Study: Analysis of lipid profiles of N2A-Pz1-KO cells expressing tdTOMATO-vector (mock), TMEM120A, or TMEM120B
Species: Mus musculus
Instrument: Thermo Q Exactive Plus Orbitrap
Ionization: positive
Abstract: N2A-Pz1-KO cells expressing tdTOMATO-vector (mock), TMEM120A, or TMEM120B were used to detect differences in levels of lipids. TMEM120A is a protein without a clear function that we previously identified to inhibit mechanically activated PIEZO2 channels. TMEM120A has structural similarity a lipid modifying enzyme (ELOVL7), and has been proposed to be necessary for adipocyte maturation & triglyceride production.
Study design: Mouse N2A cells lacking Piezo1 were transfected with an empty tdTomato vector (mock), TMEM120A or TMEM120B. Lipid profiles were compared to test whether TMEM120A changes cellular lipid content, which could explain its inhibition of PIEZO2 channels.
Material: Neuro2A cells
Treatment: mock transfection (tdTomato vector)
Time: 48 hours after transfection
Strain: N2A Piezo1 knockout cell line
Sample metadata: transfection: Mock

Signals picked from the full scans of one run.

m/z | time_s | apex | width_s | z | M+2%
931.6085 | 777 | 6.6e5 | 12 | - | -
605.3942 | 777 | 4.7e5 | 7 | 2 | -
340.3203 | 777 | 3.1e5 | 10 | - | -
514.4823 | 777 | 2.9e5 | 10 | - | -
715.5736 | 777 | 2.2e5 | 10 | - | -
799.5454 | 777 | 2.0e5 | 11 | - | -
441.4771 | 777 | 1.7e5 | 17 | - | -
500.4666 | 777 | 9.8e4 | 9 | - | -
697.9289 | 777 | 9.7e4 | 8 | - | -
919.6890 | 777 | 9.6e4 | 10 | - | -
444.4040 | 777 | 5.6e5 | 12 | 1 | -
666.5059 | 777 | 4.8e5 | 13 | - | -
341.3043 | 777 | 3.0e5 | 15 | - | -
913.5796 | 777 | 3.0e5 | 11 | - | -
816.5739 | 777 | 2.5e5 | 9 | - | -
528.4980 | 777 | 2.0e5 | 10 | - | -
412.4141 | 777 | 1.6e5 | 11 | - | -
390.3359 | 777 | 1.4e5 | 10 | - | -
736.4898 | 777 | 1.4e5 | 12 | 1 | -
791.5504 | 777 | 1.4e5 | 12 | - | -
441.3931 | 777 | 1.2e5 | 16 | - | -
805.6048 | 777 | 1.0e5 | 8 | - | -
884.6028 | 777 | 9.4e4 | 14 | - | -
473.4388 | 777 | 8.4e4 | 12 | - | -
329.0044 | 777 | 8.4e4 | 13 | - | -
340.3479 | 777 | 8.2e4 | 7 | - | -
430.4611 | 777 | 7.9e4 | 9 | - | -
821.5714 | 777 | 7.7e4 | 16 | - | -
638.6071 | 778 | 6.0e5 | 11 | - | -
858.5239 | 778 | 5.9e5 | 12 | - | -
777.5629 | 778 | 5.1e5 | 12 | 1 | -
668.6177 | 778 | 4.8e5 | 10 | - | -
862.6234 | 778 | 4.4e5 | 10 | 1 | 16
823.5676 | 778 | 3.9e5 | 11 | 1 | -
790.5939 | 778 | 2.8e5 | 13 | - | -
613.5672 | 778 | 2.7e5 | 9 | - | -
834.5249 | 778 | 2.4e5 | 12 | - | -
1154.7484 | 778 | 1.1e5 | 13 | 1 | -
653.5494 | 778 | 4.3e5 | 11 | 1 | -
811.5775 | 778 | 3.3e5 | 17 | - | -
733.5460 | 778 | 3.2e5 | 11 | - | -
850.5583 | 778 | 2.7e5 | 12 | - | -
759.5513 | 778 | 2.5e5 | 8 | 1 | -
666.5327 | 778 | 2.0e5 | 10 | - | -
935.5609 | 778 | 1.8e5 | 11 | 1 | -
367.3200 | 778 | 1.8e5 | 14 | - | -
428.3808 | 778 | 1.6e5 | 9 | - | -
670.4668 | 778 | 1.5e5 | 9 | - | -
616.3852 | 778 | 1.4e5 | 10 | - | -
640.6134 | 778 | 9.4e4 | 7 | - | -
432.8846 | 778 | 8.8e4 | 24 | - | -
572.5705 | 778 | 7.8e4 | 5 | - | -
616.5370 | 778 | 7.4e4 | 7 | - | -
409.2366 | 778 | 7.2e4 | 9 | - | -
752.5188 | 779 | 5.7e5 | 13 | 1 | -
614.4978 | 779 | 1.5e5 | 10 | - | -
591.5335 | 779 | 1.4e5 | 14 | - | -
814.5216 | 779 | 1.1e5 | 15 | - | -
790.5477 | 779 | 5.6e5 | 13 | - | -
780.5726 | 779 | 2.5e5 | 16 | 1 | -
667.5091 | 779 | 1.6e5 | 16 | - | -
440.4091 | 779 | 1.6e5 | 8 | - | -
791.5978 | 779 | 1.5e5 | 10 | - | -
713.4928 | 779 | 1.1e5 | 10 | - | -
686.5084 | 779 | 7.4e4 | 9 | - | -
719.9413 | 780 | 4.6e5 | 10 | 2 | -
805.5559 | 780 | 4.5e5 | 11 | - | -
512.4666 | 780 | 1.4e5 | 13 | - | -
356.3515 | 780 | 1.4e5 | 16 | - | -
531.4071 | 780 | 1.3e5 | 10 | - | -
614.5706 | 780 | 1.2e5 | 12 | - | -
367.3564 | 780 | 1.2e5 | 11 | - | -
862.5583 | 780 | 1.2e5 | 11 | - | -
515.4858 | 780 | 1.1e5 | 9 | - | -
918.6049 | 780 | 1.1e5 | 20 | 1 | -
395.3877 | 780 | 8.0e4 | 26 | - | -
730.9323 | 780 | 7.5e4 | 4 | - | -
407.2826 | 780 | 7.3e4 | 10 | - | -
538.5186 | 780 | 6.6e5 | 10 | 1 | -
776.5415 | 780 | 6.6e5 | 14 | 1 | -
800.5464 | 780 | 1.2e5 | 16 | - | -
409.4031 | 780 | 9.6e4 | 12 | - | -
796.5470 | 780 | 7.5e4 | 6 | - | -
709.5363 | 781 | 2.7e5 | 8 | - | -
689.4940 | 781 | 2.0e5 | 10 | - | -
573.6072 | 781 | 1.7e5 | 11 | - | -
563.5391 | 781 | 1.6e5 | 13 | 1 | -
778.5944 | 781 | 1.5e5 | 11 | - | -
470.4197 | 781 | 1.3e5 | 10 | - | -
827.5615 | 781 | 1.1e5 | 13 | - | -
616.8869 | 781 | 1.1e5 | 11 | - | -
860.5399 | 781 | 4.4e5 | 12 | 1 | -
803.5785 | 781 | 2.9e5 | 13 | - | -
868.6254 | 781 | 2.5e5 | 18 | 1 | -
712.4895 | 781 | 2.3e5 | 10 | - | -
552.6344 | 781 | 1.9e5 | 10 | - | -
716.5767 | 781 | 1.1e5 | 11 | - | -
856.5667 | 782 | 2.6e5 | 23 | - | -
740.5197 | 782 | 2.5e5 | 12 | - | -
811.6235 | 782 | 1.7e5 | 6 | - | -
785.5674 | 782 | 1.5e5 | 13 | - | -
825.5599 | 782 | 1.2e5 | 7 | - | -
330.3359 | 782 | 7.3e4 | 10 | - | -
826.5582 | 782 | 2.3e5 | 13 | - | -
675.4945 | 782 | 2.2e5 | 10 | 1 | -
632.2756 | 782 | 1.5e5 | 7 | - | -
364.3566 | 782 | 1.1e5 | 6 | - | -
710.5397 | 782 | 9.7e4 | 8 | - | -
822.6115 | 782 | 9.3e4 | 6 | - | -
364.2321 | 782 | 7.7e4 | 7 | - | -
729.5690 | 782 | 7.7e4 | 4 | - | -
896.6162 | 782 | 7.4e4 | 11 | - | -
749.5505 | 783 | 5.4e5 | 11 | - | -
688.4904 | 783 | 4.1e5 | 13 | - | -
732.9493 | 783 | 2.9e5 | 8 | 2 | -
469.3281 | 783 | 2.2e5 | 9 | 1 | -
618.9040 | 783 | 1.2e5 | 7 | - | -
656.4877 | 783 | 1.1e5 | 9 | - | -
526.4823 | 783 | 1.0e5 | 10 | - | -
615.5017 | 783 | 8.7e4 | 5 | - | -
611.5599 | 783 | 8.4e4 | 10 | - | -
664.6225 | 783 | 2.6e5 | 14 | 1 | -
426.3651 | 783 | 2.2e5 | 10 | - | -
897.5836 | 783 | 1.0e5 | 11 | - | -
726.0571 | 783 | 9.2e4 | 4 | - | -
812.5798 | 783 | 9.1e4 | 14 | - | -
721.4464 | 783 | 8.0e4 | 4 | - | -
625.9671 | 783 | 7.8e4 | 25 | - | -
702.9811 | 783 | 7.4e4 | 7 | - | -
830.5507 | 784 | 6.7e5 | 15 | 1 | -
425.3616 | 784 | 4.4e5 | 18 | - | -
762.5060 | 784 | 2.5e5 | 10 | - | -
449.3526 | 784 | 1.8e5 | 8 | - | -
589.5545 | 784 | 1.7e5 | 12 | - | -
697.4776 | 784 | 1.3e5 | 9 | - | -
713.9408 | 784 | 1.2e5 | 9 | 2 | -
777.5813 | 784 | 1.1e5 | 13 | - | -
383.3511 | 784 | 9.9e4 | 12 | - | -
653.9986 | 784 | 8.9e4 | 68 | - | -
862.5458 | 784 | 8.3e4 | 4 | - | -
779.5978 | 784 | 7.3e4 | 8 | - | -
849.5835 | 784 | 4.3e5 | 13 | 1 | 13
617.5493 | 784 | 2.9e5 | 14 | - | -
819.5925 | 784 | 2.0e5 | 9 | - | -
694.6335 | 784 | 1.8e5 | 11 | 1 | -
692.5481 | 784 | 1.7e5 | 11 | - | -
895.5655 | 784 | 1.5e5 | 10 | 1 | -
733.9520 | 784 | 1.4e5 | 12 | - | -
618.4020 | 784 | 1.4e5 | 9 | - | -
367.3350 | 784 | 1.1e5 | 8 | - | -
770.5291 | 784 | 1.0e5 | 16 | - | -
899.5609 | 784 | 7.6e4 | 5 | - | -
912.5638 | 785 | 4.6e5 | 16 | - | -
613.5546 | 785 | 3.7e5 | 9 | 1 | -
810.6195 | 785 | 2.1e5 | 12 | - | -
738.6054 | 785 | 1.2e5 | 5 | - | -
650.0042 | 785 | 1.1e5 | 118 | - | -
890.6093 | 785 | 2.4e5 | 10 | 1 | -
776.5788 | 785 | 2.0e5 | 13 | - | -
382.3751 | 785 | 8.1e4 | 9 | - | -
859.5876 | 785 | 7.2e4 | 9 | - | -
691.5459 | 786 | 6.6e5 | 13 | - | -
877.5785 | 786 | 1.7e5 | 11 | 1 | -
369.3355 | 786 | 1.0e5 | 10 | - | -
590.5578 | 786 | 8.6e4 | 12 | - | -
547.3775 | 786 | 8.3e4 | 7 | - | -
782.5578 | 786 | 4.4e5 | 10 | - | -
894.6051 | 786 | 4.0e5 | 18 | - | -
716.0455 | 786 | 3.4e5 | 5 | 2 | -
718.0290 | 786 | 3.2e5 | 6 | - | -
572.5029 | 786 | 2.7e5 | 10 | - | -
737.6022 | 786 | 2.5e5 | 10 | - | -
802.5348 | 786 | 1.7e5 | 11 | - | -
727.5387 | 786 | 1.6e5 | 5 | - | -
857.5925 | 786 | 1.5e5 | 7 | - | -
857.5705 | 786 | 1.2e5 | 23 | - | -
399.3825 | 786 | 8.2e4 | 3 | - | -
807.6568 | 787 | 3.6e5 | 7 | - | -
803.5614 | 787 | 1.4e5 | 5 | - | -
705.9386 | 787 | 9.3e4 | 9 | - | -
875.4954 | 787 | 8.1e4 | 6 | - | -
574.6105 | 787 | 8.1e4 | 11 | - | -
337.3457 | 787 | 7.5e4 | 16 | - | -
349.3092 | 787 | 7.3e4 | 3 | - | -
793.6412 | 788 | 3.5e5 | 8 | - | -
579.5338 | 788 | 3.2e5 | 13 | - | -
381.3719 | 788 | 2.7e5 | 9 | - | -
746.5579 | 788 | 2.3e5 | 12 | - | -
580.5372 | 788 | 1.9e5 | 9 | - | -
885.6144 | 788 | 1.8e5 | 12 | - | -
618.5529 | 788 | 1.7e5 | 15 | - | -
913.5662 | 788 | 1.5e5 | 3 | - | -
717.0486 | 788 | 1.9e5 | 5 | - | -
357.3356 | 788 | 1.5e5 | 9 | - | -
729.0202 | 788 | 1.3e5 | 5 | - | -
573.5062 | 788 | 1.3e5 | 11 | - | -
727.0371 | 788 | 1.2e5 | 7 | - | -
308.2788 | 788 | 8.2e4 | 29 | - | -
788.5752 | 789 | 3.7e5 | 9 | 1 | -
764.5903 | 789 | 2.4e5 | 8 | 1 | -
639.5697 | 789 | 9.5e4 | 5 | - | -
723.4922 | 789 | 8.0e4 | 10 | - | -
804.6095 | 789 | 7.5e4 | 5 | - | -
717.5267 | 789 | 3.1e5 | 7 | - | -
831.5712 | 789 | 1.7e5 | 11 | - | -
396.4192 | 789 | 1.5e5 | 9 | - | -
804.2312 | 789 | 1.4e5 | 10 | - | -
763.5097 | 789 | 1.2e5 | 14 | - | -
608.5590 | 789 | 1.1e5 | 9 | - | -
915.5944 | 790 | 2.5e5 | 5 | 1 | -
895.6085 | 790 | 2.3e5 | 12 | - | -
836.6353 | 790 | 1.2e5 | 8 | - | -
747.5594 | 790 | 9.3e4 | 6 | - | -
768.5747 | 790 | 2.2e5 | 6 | 1 | -
794.6444 | 790 | 1.9e5 | 8 | - | -
808.6601 | 790 | 1.7e5 | 8 | - | -
727.4507 | 790 | 1.5e5 | 4 | - | -
799.5639 | 790 | 7.8e4 | 12 | - | -
416.3878 | 791 | 6.5e5 | 11 | 1 | -
758.5584 | 791 | 6.3e5 | 13 | - | -
737.6385 | 791 | 5.9e5 | 10 | - | -
867.5846 | 791 | 5.4e5 | 13 | - | -
637.4984 | 791 | 4.9e5 | 11 | - | -
760.6271 | 791 | 3.5e5 | 10 | 1 | -
678.5416 | 791 | 3.4e5 | 16 | 1 | -
655.5650 | 791 | 2.2e5 | 13 | 1 | -
366.3359 | 791 | 1.9e5 | 9 | - | -
767.5245 | 791 | 1.6e5 | 6 | - | -
701.5113 | 791 | 1.5e5 | 15 | - | -
370.3671 | 791 | 1.3e5 | 15 | - | -
900.6016 | 791 | 1.1e5 | 8 | - | -
653.9983 | 791 | 7.5e4 | 9 | - | -
774.5623 | 791 | 3.9e5 | 15 | - | -
830.5677 | 791 | 2.9e5 | 10 | - | -
768.5727 | 791 | 2.0e5 | 10 | - | -
682.5600 | 791 | 1.4e5 | 9 | - | -
726.9494 | 791 | 9.3e4 | 8 | - | -
932.6205 | 792 | 6.7e5 | 12 | 1 | -
740.5566 | 792 | 1.8e5 | 5 | - | -
744.4922 | 792 | 1.2e5 | 8 | - | -
652.5262 | 792 | 9.7e4 | 10 | - | -
840.6083 | 792 | 9.5e4 | 5 | - | -
747.4919 | 792 | 8.7e4 | 6 | - | -
327.0073 | 792 | 8.4e4 | 6 | - | -
313.2729 | 792 | 8.2e4 | 4 | - | -
777.5625 | 792 | 5.5e5 | 12 | 1 | -
511.4909 | 792 | 1.9e5 | 4 | - | -
823.5871 | 792 | 1.5e5 | 14 | - | -
492.4765 | 792 | 1.5e5 | 11 | - | -
798.5627 | 792 | 1.4e5 | 12 | - | -
702.5060 | 792 | 1.3e5 | 7 | - | -
852.5726 | 792 | 1.3e5 | 13 | - | -
537.8779 | 792 | 7.5e4 | 7 | - | -
662.5101 | 793 | 4.1e5 | 12 | - | -
382.3671 | 793 | 2.5e5 | 10 | - | -
513.5063 | 793 | 2.2e5 | 7 | - | -
822.5626 | 793 | 1.9e5 | 15 | - | -
775.5658 | 793 | 1.7e5 | 13 | - | -
638.5009 | 793 | 1.5e5 | 12 | - | -
729.0549 | 793 | 1.3e5 | 6 | - | -
800.5460 | 793 | 1.1e5 | 15 | 1 | -
816.6098 | 793 | 9.8e4 | 10 | - | -
643.5647 | 793 | 7.6e4 | 6 | - | -
409.2364 | 793 | 7.4e4 | 9 | - | -
742.0275 | 793 | 1.7e5 | 4 | - | -
325.3093 | 793 | 1.6e5 | 8 | - | -
899.5988 | 793 | 1.4e5 | 10 | - | -
822.5837 | 794 | 3.2e5 | 16 | - | -
369.3912 | 794 | 2.0e5 | 15 | - | -
635.4999 | 794 | 1.9e5 | 5 | - | -
467.4089 | 794 | 8.6e4 | 3 | - | -
510.4874 | 794 | 4.3e5 | 12 | - | -
663.5138 | 794 | 2.1e5 | 9 | - | -
737.5860 | 794 | 1.5e5 | 9 | - | -
585.5557 | 794 | 1.3e5 | 7 | - | -
312.3253 | 794 | 8.3e4 | 2 | - | -
512.5029 | 795 | 6.2e5 | 12 | - | -
731.0383 | 795 | 4.3e5 | 7 | - | -
664.4898 | 795 | 3.5e5 | 10 | 1 | -
537.5232 | 795 | 1.8e5 | 11 | 1 | -
605.5294 | 795 | 1.7e5 | 5 | - | -
793.5394 | 795 | 1.5e5 | 13 | - | -
795.5729 | 795 | 1.4e5 | 13 | - | -
1096.8092 | 795 | 1.0e5 | 5 | - | -
399.4300 | 795 | 1.0e5 | 7 | - | -
921.6238 | 795 | 9.7e4 | 4 | - | -
308.2787 | 795 | 7.8e4 | 4 | - | -
502.4458 | 795 | 2.1e5 | 8 | - | -
724.5482 | 795 | 1.8e5 | 10 | - | -
498.3933 | 795 | 1.0e5 | 8 | - | -
751.5468 | 795 | 8.2e4 | 6 | - | -
314.3045 | 796 | 3.8e5 | 10 | 1 | -
736.5831 | 796 | 3.6e5 | 14 | - | -
633.5714 | 796 | 3.1e5 | 10 | - | -
770.5075 | 796 | 2.0e5 | 11 | - | -
856.5847 | 796 | 2.0e5 | 10 | - | -
383.3703 | 796 | 7.7e4 | 5 | - | -
819.6571 | 796 | 4.9e5 | 12 | 1 | -
792.5372 | 796 | 2.4e5 | 11 | - | -
1109.8178 | 796 | 1.8e5 | 6 | - | -
797.5987 | 796 | 1.5e5 | 9 | - | -
732.7675 | 796 | 1.1e5 | 9 | - | -
799.5438 | 797 | 2.1e5 | 12 | - | -
828.5727 | 797 | 2.0e5 | 15 | - | -
788.5224 | 797 | 1.5e5 | 5 | - | -
731.9163 | 797 | 1.0e5 | 12 | - | -
409.2365 | 797 | 9.9e4 | 6 | - | -
833.6722 | 797 | 5.6e5 | 12 | 1 | -
731.9420 | 797 | 1.1e5 | 5 | - | -
920.6201 | 798 | 1.8e5 | 11 | - | -
353.1738 | 798 | 9.9e4 | 8 | - | -
486.3547 | 798 | 9.8e4 | 7 | - | -
362.3409 | 798 | 7.4e4 | 7 | - | -
718.5933 | 798 | 6.4e5 | 11 | - | -
355.3754 | 798 | 5.8e5 | 10 | - | -
913.5762 | 798 | 5.1e5 | 14 | - | -
842.5788 | 798 | 3.7e5 | 13 | - | -
814.5904 | 798 | 2.7e5 | 14 | - | -
805.5767 | 798 | 2.3e5 | 16 | - | -
661.5156 | 798 | 2.2e5 | 13 | - | -
862.5546 | 798 | 2.1e5 | 16 | - | -
1109.3157 | 798 | 1.5e5 | 4 | - | -
316.3203 | 798 | 1.3e5 | 21 | - | -
376.3541 | 798 | 9.9e4 | 8 | - | -
326.2527 | 798 | 9.3e4 | 6 | - | -
615.5707 | 798 | 7.5e4 | 4 | - | -
714.5053 | 799 | 3.3e5 | 16 | 1 | -
750.5638 | 799 | 2.7e5 | 14 | - | -
946.7172 | 799 | 1.6e5 | 10 | 1 | -
758.0550 | 799 | 1.2e5 | 4 | - | -
771.5116 | 799 | 1.2e5 | 13 | - | -
432.8845 | 799 | 8.4e4 | 4 | - | -
385.3456 | 799 | 4.8e5 | 11 | 1 | -
794.5688 | 799 | 3.8e5 | 6 | - | -
777.3268 | 799 | 3.7e5 | 12 | - | -
875.5987 | 799 | 2.1e5 | 12 | - | -
563.5386 | 799 | 1.1e5 | 5 | - | -
330.3357 | 799 | 1.1e5 | 10 | - | -
666.6381 | 800 | 4.8e5 | 13 | 1 | 13
696.6484 | 800 | 2.8e5 | 8 | 1 | -
852.6026 | 800 | 2.6e5 | 8 | 1 | -
804.3259 | 800 | 2.4e5 | 5 | - | -
755.0355 | 800 | 1.5e5 | 10 | - | -
815.5935 | 800 | 1.2e5 | 12 | - | -
896.6206 | 800 | 9.7e4 | 12 | 1 | -
472.4353 | 800 | 8.6e4 | 12 | - | -
340.3477 | 800 | 8.1e4 | 7 | - | -
537.5065 | 800 | 5.5e5 | 11 | - | -
619.4098 | 800 | 4.6e5 | 7 | 2 | -
733.1828 | 800 | 1.3e5 | 14 | - | -
795.6197 | 800 | 1.3e5 | 12 | - | -
848.5986 | 800 | 1.1e5 | 10 | - | -
794.3331 | 800 | 1.0e5 | 7 | - | -
741.5594 | 800 | 8.3e4 | 6 | - | -
580.5372 | 800 | 7.7e4 | 5 | - | -
770.2235 | 801 | 3.2e5 | 5 | - | -
914.5792 | 801 | 2.6e5 | 15 | - | -
828.5495 | 801 | 2.1e5 | 6 | - | -
752.5208 | 801 | 1.5e5 | 16 | - | -
392.3725 | 801 | 1.1e5 | 8 | - | -
308.2787 | 801 | 8.1e4 | 4 | - | -
757.0530 | 802 | 5.7e5 | 10 | - | -
476.4454 | 802 | 1.6e5 | 10 | - | -
751.5689 | 802 | 1.2e5 | 22 | - | -
1110.3191 | 802 | 1.1e5 | 3 | - | -
1137.7323 | 802 | 1.1e5 | 9 | - | -
835.6784 | 802 | 1.0e5 | 5 | - | -
537.8783 | 802 | 7.2e4 | 6 | - | -
851.5992 | 802 | 4.6e5 | 13 | - | -
619.5651 | 802 | 1.1e5 | 8 | - | -
563.9149 | 802 | 1.1e5 | 56 | - | -
1123.3274 | 802 | 1.0e5 | 3 | - | -
592.5736 | 802 | 8.6e4 | 8 | - | -
383.3987 | 802 | 8.2e4 | 10 | - | -
606.5288 | 802 | 8.2e4 | 8 | - | -
704.5584 | 803 | 5.5e5 | 16 | 1 | -
632.4176 | 803 | 4.3e5 | 10 | 2 | -
781.6124 | 803 | 2.3e5 | 10 | - | -
719.5955 | 803 | 1.8e5 | 10 | - | -
782.0593 | 803 | 1.6e5 | 7 | - | -
426.4489 | 803 | 1.4e5 | 10 | - | -
630.4006 | 803 | 1.3e5 | 7 | - | -
620.4132 | 803 | 1.3e5 | 5 | - | -
860.6919 | 803 | 1.1e5 | 11 | - | -
829.5765 | 803 | 1.1e5 | 13 | - | -
857.5874 | 803 | 9.8e4 | 5 | - | -
344.1566 | 803 | 8.4e4 | 16 | - | -
409.3819 | 803 | 7.3e4 | 3 | - | -
793.3291 | 803 | 4.4e5 | 12 | - | -
737.5677 | 803 | 3.0e5 | 10 | 1 | -
866.6256 | 803 | 1.5e5 | 11 | - | -
918.6136 | 803 | 8.8e4 | 8 | - | -
759.2332 | 803 | 8.2e4 | 7 | - | -
418.4245 | 803 | 7.5e4 | 5 | - | -
658.5843 | 803 | 7.4e4 | 5 | - | -
804.5725 | 804 | 5.5e5 | 17 | - | -
712.4877 | 804 | 2.4e5 | 10 | 1 | -
768.0433 | 804 | 2.0e5 | 6 | 1 | -
829.5539 | 804 | 1.3e5 | 13 | - | -
972.7333 | 804 | 1.2e5 | 8 | - | -
